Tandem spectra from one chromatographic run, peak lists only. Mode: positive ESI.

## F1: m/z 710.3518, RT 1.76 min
peak_mz,Abundance
87.015,13
414.230,14
432.244,413
433.247,105
434.252,19
564.290,124
565.293,36
710.351,1000

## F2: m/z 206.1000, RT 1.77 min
peak_mz,Abundance
70.033,1000
93.030,80
106.041,61
107.046,130
108.054,54
118.039,77
160.089,58
162.107,104
190.104,163
206.099,92

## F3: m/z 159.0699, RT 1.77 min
peak_mz,Abundance
91.025,669
92.028,34
117.031,252
118.039,1000
119.042,72
159.070,495

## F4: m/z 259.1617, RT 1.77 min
peak_mz,Abundance
86.031,177
98.032,305
120.055,136
125.071,227
128.057,128
146.069,181
154.100,1000
200.110,718
201.113,110
259.161,80

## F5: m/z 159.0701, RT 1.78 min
peak_mz,Abundance
91.025,827
92.028,51
104.021,31
117.031,276
118.039,1000
119.042,79
159.070,570

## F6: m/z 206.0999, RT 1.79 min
peak_mz,Abundance
70.033,1000
93.029,227
106.038,113
117.041,76
119.047,72
120.055,115
132.056,80
162.106,208
190.104,285
206.098,138

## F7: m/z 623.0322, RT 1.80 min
peak_mz,Abundance
393.965,191
413.970,104
415.964,90
455.983,155
475.990,192
477.984,281
540.004,769
541.008,77
558.015,229
623.031,1000

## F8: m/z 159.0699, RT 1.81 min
peak_mz,Abundance
91.025,708
92.030,43
117.031,273
118.039,1000
119.042,56
159.070,581

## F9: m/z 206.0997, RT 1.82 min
peak_mz,Abundance
70.034,1000
93.029,231
106.038,154
118.040,91
120.056,76
160.090,104
162.107,423
190.104,258
193.043,95
206.099,162

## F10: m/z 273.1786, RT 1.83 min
peak_mz,Abundance
70.033,99
112.061,201
130.062,308
132.020,201
172.088,1000
173.086,105
214.126,267
256.151,166
259.130,84
273.178,224

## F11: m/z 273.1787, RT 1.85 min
peak_mz,Abundance
70.033,154
112.060,286
130.062,298
132.020,170
155.058,93
172.087,1000
173.088,110
214.127,214
256.149,170
273.178,287

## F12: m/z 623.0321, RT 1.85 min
peak_mz,Abundance
393.963,176
413.971,108
415.967,119
455.984,159
475.989,188
477.985,303
540.004,811
541.007,111
558.015,321
623.032,1000

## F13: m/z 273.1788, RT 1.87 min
peak_mz,Abundance
70.033,82
112.060,250
130.061,360
132.020,178
170.038,76
172.088,1000
173.089,74
214.126,287
256.153,122
273.179,173

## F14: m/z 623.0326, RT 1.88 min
peak_mz,Abundance
331.943,108
393.965,192
413.972,128
415.968,122
455.984,150
475.988,173
477.986,347
540.003,1000
558.014,307
623.031,976

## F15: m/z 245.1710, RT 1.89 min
peak_mz,Abundance
69.038,104
84.999,671
86.002,48
86.067,1000
87.070,52
132.078,37
144.079,54
157.054,31
187.077,48
203.064,54

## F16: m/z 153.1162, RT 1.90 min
peak_mz,Abundance
91.026,39
95.032,309
109.049,123
110.057,1000
111.063,39
123.066,70
153.116,440

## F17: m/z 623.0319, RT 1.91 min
peak_mz,Abundance
331.944,102
393.963,177
413.969,109
415.968,121
455.985,137
475.989,193
477.984,332
540.004,823
558.015,256
623.031,1000

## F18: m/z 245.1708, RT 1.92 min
peak_mz,Abundance
69.038,102
84.015,49
84.999,368
86.067,1000
87.070,61
144.079,33
171.071,32
185.054,55
203.064,38
243.097,38

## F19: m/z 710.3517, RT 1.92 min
peak_mz,Abundance
432.244,427
433.247,131
434.250,22
564.291,108
565.292,37
710.351,1000

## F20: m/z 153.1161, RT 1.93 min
peak_mz,Abundance
95.032,277
109.049,154
110.057,1000
111.059,49
123.066,36
153.116,332

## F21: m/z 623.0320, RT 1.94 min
peak_mz,Abundance
331.945,95
393.964,187
413.971,118
415.967,113
455.983,157
475.989,188
477.985,304
540.003,852
558.014,286
623.031,1000

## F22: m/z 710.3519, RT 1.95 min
peak_mz,Abundance
87.015,17
432.244,481
433.247,145
434.251,20
564.290,116
565.294,43
710.351,1000

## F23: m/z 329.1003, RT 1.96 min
peak_mz,Abundance
86.068,153
110.044,432
122.046,293
123.054,1000
124.061,253
137.059,182
191.110,243
217.112,223
253.098,255
329.100,399

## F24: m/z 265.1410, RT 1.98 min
peak_mz,Abundance
70.033,69
72.049,146
84.999,42
103.027,136
116.044,177
120.055,1000
121.058,79
135.068,54
166.065,47
171.071,90

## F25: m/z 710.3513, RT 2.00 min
peak_mz,Abundance
87.014,18
432.244,483
433.247,128
434.248,21
564.289,116
565.292,46
710.351,1000

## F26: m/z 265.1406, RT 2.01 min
peak_mz,Abundance
70.033,48
72.049,136
84.999,44
103.027,127
116.044,153
120.055,1000
121.059,96
166.064,50
171.071,56
263.125,46

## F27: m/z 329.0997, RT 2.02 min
peak_mz,Abundance
86.067,162
110.044,418
122.046,507
123.054,1000
124.060,227
137.057,265
139.074,228
191.109,241
253.097,386
329.100,389

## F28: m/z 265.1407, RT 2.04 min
peak_mz,Abundance
70.034,45
72.049,167
84.999,41
103.027,111
116.045,187
120.055,1000
121.058,82
166.065,41
171.071,74
263.127,42

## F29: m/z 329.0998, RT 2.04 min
peak_mz,Abundance
110.045,534
122.046,420
123.054,1000
124.061,200
137.058,263
139.074,175
191.111,206
253.097,364
281.094,164
329.100,403

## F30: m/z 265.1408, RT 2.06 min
peak_mz,Abundance
70.033,56
72.049,153
84.998,32
103.027,113
116.045,168
120.055,1000
121.058,93
135.068,38
166.065,64
171.071,96

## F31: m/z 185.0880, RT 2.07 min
peak_mz,Abundance
91.025,57
103.027,63
117.031,39
118.039,157
130.041,30
144.047,59
157.054,384
158.058,35
170.062,15
185.088,1000

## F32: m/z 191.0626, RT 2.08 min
peak_mz,Abundance
134.036,17
135.031,105
135.068,38
145.053,82
149.024,23
150.020,90
163.029,292
164.034,26
176.038,13
191.062,1000

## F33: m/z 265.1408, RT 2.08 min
peak_mz,Abundance
70.034,38
72.049,125
84.999,46
103.027,95
116.045,172
120.055,1000
121.058,55
166.065,50
171.071,107
263.124,39

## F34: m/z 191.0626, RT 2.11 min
peak_mz,Abundance
135.031,118
135.067,53
145.053,67
149.024,21
150.020,101
163.029,293
164.035,27
176.038,17
189.048,20
191.062,1000

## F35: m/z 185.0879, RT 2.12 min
peak_mz,Abundance
91.025,60
103.027,51
117.032,53
118.039,152
119.041,12
130.042,19
144.045,37
157.054,361
158.058,26
185.088,1000

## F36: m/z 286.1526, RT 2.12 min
peak_mz,Abundance
128.083,248
166.101,195
168.118,185
204.119,205
220.115,466
222.132,268
238.071,947
240.145,303
268.141,1000
286.153,999

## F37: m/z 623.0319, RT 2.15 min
peak_mz,Abundance
331.944,99
393.965,162
413.970,107
415.967,98
455.982,159
475.990,151
477.984,341
540.004,843
558.017,285
623.031,1000

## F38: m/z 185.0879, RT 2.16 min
peak_mz,Abundance
91.025,74
103.027,58
117.032,49
118.039,164
130.041,26
144.046,56
157.054,384
158.058,34
170.064,15
185.088,1000

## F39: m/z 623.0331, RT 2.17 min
peak_mz,Abundance
331.943,94
393.963,146
413.972,109
415.967,95
455.982,159
475.989,196
477.985,297
540.005,771
558.016,266
623.032,1000

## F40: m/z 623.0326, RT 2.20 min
peak_mz,Abundance
393.964,179
413.971,97
415.967,125
455.984,146
475.988,173
477.986,349
540.004,801
541.005,101
558.016,241
623.031,1000

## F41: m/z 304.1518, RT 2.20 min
peak_mz,Abundance
86.067,91
146.036,125
158.074,67
159.055,111
177.067,396
188.052,312
204.046,120
286.131,267
288.147,1000
289.151,83

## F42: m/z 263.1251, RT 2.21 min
peak_mz,Abundance
70.033,59
84.999,38
103.027,128
116.045,257
120.055,1000
121.058,67

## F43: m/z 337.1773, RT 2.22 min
peak_mz,Abundance
86.066,83
110.045,69
120.056,94
140.010,108
158.023,108
176.049,77
188.123,136
216.121,527
234.133,1000
235.137,99

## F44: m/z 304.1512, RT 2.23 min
peak_mz,Abundance
146.037,111
158.075,95
159.056,91
177.067,465
188.052,307
204.049,144
258.134,86
260.151,90
286.132,326
288.147,1000

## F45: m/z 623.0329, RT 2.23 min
peak_mz,Abundance
393.965,134
413.970,109
415.965,106
455.984,151
475.991,158
477.984,332
540.004,851
541.008,93
558.013,276
623.031,1000

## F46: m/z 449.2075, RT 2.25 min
peak_mz,Abundance
86.067,152
116.046,91
120.056,88
129.077,124
181.115,346
227.122,195
269.135,244
287.147,1000
288.151,169
449.207,462

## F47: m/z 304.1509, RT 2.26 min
peak_mz,Abundance
86.067,90
146.038,106
177.066,259
188.052,301
204.047,174
258.133,92
260.151,106
286.132,393
288.147,1000
289.150,106

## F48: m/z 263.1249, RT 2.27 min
peak_mz,Abundance
70.033,79
103.027,127
116.045,268
120.055,1000
121.058,73

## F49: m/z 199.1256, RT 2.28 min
peak_mz,Abundance
70.033,253
97.048,86
115.060,498
124.051,79
155.036,147
165.081,731
166.082,91
183.093,1000
184.095,132
197.098,84

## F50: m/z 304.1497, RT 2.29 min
peak_mz,Abundance
146.037,93
158.075,119
177.066,204
188.052,242
204.047,237
258.134,120
260.150,95
286.131,544
288.147,1000
289.151,89

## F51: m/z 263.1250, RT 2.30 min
peak_mz,Abundance
70.034,64
103.027,109
116.044,257
120.055,1000
121.058,76

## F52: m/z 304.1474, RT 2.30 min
peak_mz,Abundance
146.037,94
158.075,179
177.066,176
188.051,235
204.047,388
258.135,149
260.151,105
286.131,740
287.135,118
288.147,1000

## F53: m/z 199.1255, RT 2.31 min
peak_mz,Abundance
70.034,113
115.060,310
124.051,103
137.083,65
155.036,82
165.081,592
166.085,99
172.067,93
183.093,1000
184.097,153

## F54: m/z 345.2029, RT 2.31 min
peak_mz,Abundance
72.049,98
86.067,139
107.022,188
127.062,145
141.079,212
169.077,113
186.105,235
187.088,106
218.173,1000
230.123,220

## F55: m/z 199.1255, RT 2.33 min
peak_mz,Abundance
70.033,456
115.061,529
122.057,108
128.039,108
155.036,134
165.082,546
172.065,326
173.086,157
183.094,1000
184.094,153

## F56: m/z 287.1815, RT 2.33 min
peak_mz,Abundance
86.068,121
110.070,210
116.044,83
128.082,1000
129.080,153
174.067,179
181.113,115
182.097,131
228.108,87
268.141,110

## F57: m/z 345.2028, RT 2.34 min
peak_mz,Abundance
86.067,170
98.068,108
107.022,219
110.044,90
129.077,96
141.078,100
142.063,84
218.173,1000
230.123,203
343.176,84

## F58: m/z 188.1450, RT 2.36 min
peak_mz,Abundance
74.029,1000
84.050,162
91.026,122
118.038,99
147.031,134
158.059,114
161.050,249
163.028,102
185.087,100
186.091,285

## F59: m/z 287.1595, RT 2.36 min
peak_mz,Abundance
116.045,126
128.082,1000
129.080,184
174.067,239
175.099,167
182.098,171
227.123,147
228.106,172
268.141,167
287.158,587

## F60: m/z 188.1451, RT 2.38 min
peak_mz,Abundance
74.029,485
84.050,134
118.038,237
147.032,636
148.040,623
158.058,213
161.050,1000
162.054,160
173.050,126
186.091,705

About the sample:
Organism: Cortinarius athabascus
Instrument: impact HD
Study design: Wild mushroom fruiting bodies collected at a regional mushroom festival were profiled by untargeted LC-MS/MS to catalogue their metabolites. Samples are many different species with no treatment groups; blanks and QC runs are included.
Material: mushroom fruiting body tissue
Setting: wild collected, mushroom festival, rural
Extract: methanol
Title: Mount Pisgah Mushrooms 2019 Samples
Repository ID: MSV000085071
